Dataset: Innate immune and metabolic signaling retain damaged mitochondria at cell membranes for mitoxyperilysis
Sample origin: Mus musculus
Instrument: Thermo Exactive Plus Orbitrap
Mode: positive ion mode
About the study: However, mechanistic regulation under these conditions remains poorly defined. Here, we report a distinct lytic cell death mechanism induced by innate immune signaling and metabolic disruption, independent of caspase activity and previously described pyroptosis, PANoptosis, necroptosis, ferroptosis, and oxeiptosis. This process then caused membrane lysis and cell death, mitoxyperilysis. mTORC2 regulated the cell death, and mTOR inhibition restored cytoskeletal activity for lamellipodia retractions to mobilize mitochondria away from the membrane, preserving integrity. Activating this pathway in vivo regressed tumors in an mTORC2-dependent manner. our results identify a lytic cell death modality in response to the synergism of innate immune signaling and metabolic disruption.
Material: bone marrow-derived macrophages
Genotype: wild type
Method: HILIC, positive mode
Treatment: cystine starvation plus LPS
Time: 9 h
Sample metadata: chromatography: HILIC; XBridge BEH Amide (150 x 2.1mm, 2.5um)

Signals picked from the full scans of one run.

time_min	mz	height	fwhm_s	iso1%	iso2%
10.41	424.3410	4.4e5	12	-	-
10.41	371.3144	4.1e5	392	23	-
10.45	155.1541	2.1e6	24	12	-
10.45	267.1444	6.9e5	45	19	-
10.45	661.5258	5.1e5	10	26	-
10.45	536.4068	3.5e5	10	-	-
10.45	233.0949	2.4e5	14	-	-
10.45	242.0422	2.3e5	50	-	-
10.49	185.1646	1.2e6	55	13	-
10.49	376.1890	3.4e5	12	-	-
10.49	293.1900	3.0e5	26	-	-
10.53	398.3253	2.4e6	12	26	-
10.53	80.9477	1.5e6	21	-	-
10.53	473.2636	7.4e5	12	-	-
10.53	415.2104	5.0e5	17	-	-
10.53	136.0215	4.0e5	234	-	-
10.53	263.1052	3.1e5	12	-	-
10.53	71.0853	2.2e5	26	-	-
10.57	508.3752	1.6e6	10	33	-
10.57	386.3253	1.1e6	7	-	-
10.57	862.6208	4.0e5	10	-	-
10.57	358.3667	3.0e5	24	-	-
10.61	240.0450	7.0e5	57	-	-
10.61	717.5513	5.2e5	12	46	-
10.61	451.2176	2.9e5	12	-	-
10.61	408.2116	2.8e5	14	-	-
10.61	834.5232	2.4e5	17	60	-
10.61	122.0810	2.4e5	21	-	-
10.61	123.0801	1.9e5	12	-	-
10.65	836.5389	1.3e6	14	54	-
10.65	506.3595	1.2e6	9	31	-
10.65	494.3595	8.9e5	17	29	-
10.65	330.3355	7.4e5	17	25	-
10.65	838.5553	6.7e5	19	49	-
10.65	326.3770	5.4e5	12	-	-
10.65	570.3537	5.2e5	9	-	-
10.65	190.0530	2.2e5	49	-	-
10.65	858.5218	2.0e5	9	-	-
10.65	192.0513	1.9e5	19	-	-
10.69	785.6494	1.9e6	14	51	-
10.69	811.6654	7.0e5	19	52	-
10.69	251.0767	5.8e5	24	-	-
10.69	246.1149	2.2e5	12	-	-
10.73	544.3390	2.6e6	9	29	-
10.73	360.3612	8.3e5	14	24	-
10.73	729.5874	6.8e5	12	47	-
10.73	799.6652	5.4e5	19	49	-
10.73	488.3100	5.0e5	9	-	-
10.73	298.3458	4.9e5	12	-	-
10.73	719.5673	4.7e5	12	-	-
10.73	651.5322	4.3e5	12	-	-
10.73	611.5371	3.3e5	9	-	-
10.73	194.0809	2.5e5	21	-	-
10.73	757.6180	2.5e5	9	-	-
10.73	316.3198	1.9e5	9	-	-
10.73	76.0392	1.9e5	26	-	-
10.77	887.5607	2.6e6	14	51	14
10.77	717.5874	2.2e6	12	42	-
10.77	787.6654	2.0e6	33	50	17
10.77	552.4017	1.5e6	9	-	-
10.77	885.5443	1.2e6	16	45	-
10.77	270.3147	1.2e6	31	16	-
10.77	759.6333	1.1e6	21	48	73
10.77	566.4527	6.7e5	9	-	-
10.77	486.2944	5.6e5	7	-	-
10.77	280.1846	5.0e5	19	50	-
10.77	242.3823	4.6e5	14	-	-
10.77	229.1581	4.1e5	387	-	-
10.77	653.5486	4.1e5	14	50	-
10.77	368.3510	3.7e5	21	-	-
10.77	419.7736	2.8e5	19	-	-
10.77	102.0993	2.6e5	312	-	-
10.81	426.3566	2.2e6	9	-	-
10.81	304.2988	2.1e6	12	22	-
10.81	538.3861	2.1e6	9	32	-
10.81	725.5541	1.2e6	9	-	-
10.81	550.3860	9.6e5	9	-	-
10.81	340.3198	6.4e5	14	-	-
10.81	452.3124	6.2e5	14	-	-
10.81	342.3354	5.8e5	16	23	-
10.81	242.1835	5.5e5	9	-	-
10.81	479.3235	5.1e5	12	-	-
10.81	86.0961	4.2e5	19	-	-
10.81	463.3284	3.9e5	16	-	-
10.81	481.3389	2.5e5	16	-	-
10.81	615.5329	2.3e5	14	-	-
10.84	599.5019	1.7e6	11	42	-
10.84	124.9997	1.5e6	14	-	-
10.84	351.3488	1.2e6	28	23	33
10.84	568.3380	8.9e5	7	36	-
10.84	502.2917	6.0e5	7	-	-
10.84	418.1418	5.3e5	16	30	-
10.84	876.5554	5.1e5	11	-	-
10.84	240.2680	3.4e5	23	-	-
10.84	164.1389	2.9e5	47	-	-
10.84	165.1394	2.6e5	49	-	-
10.84	231.1737	2.2e5	176	-	-
10.84	548.3707	2.2e5	12	-	-
10.84	613.5163	2.1e5	16	-	-
10.84	314.3043	2.1e5	16	-	-
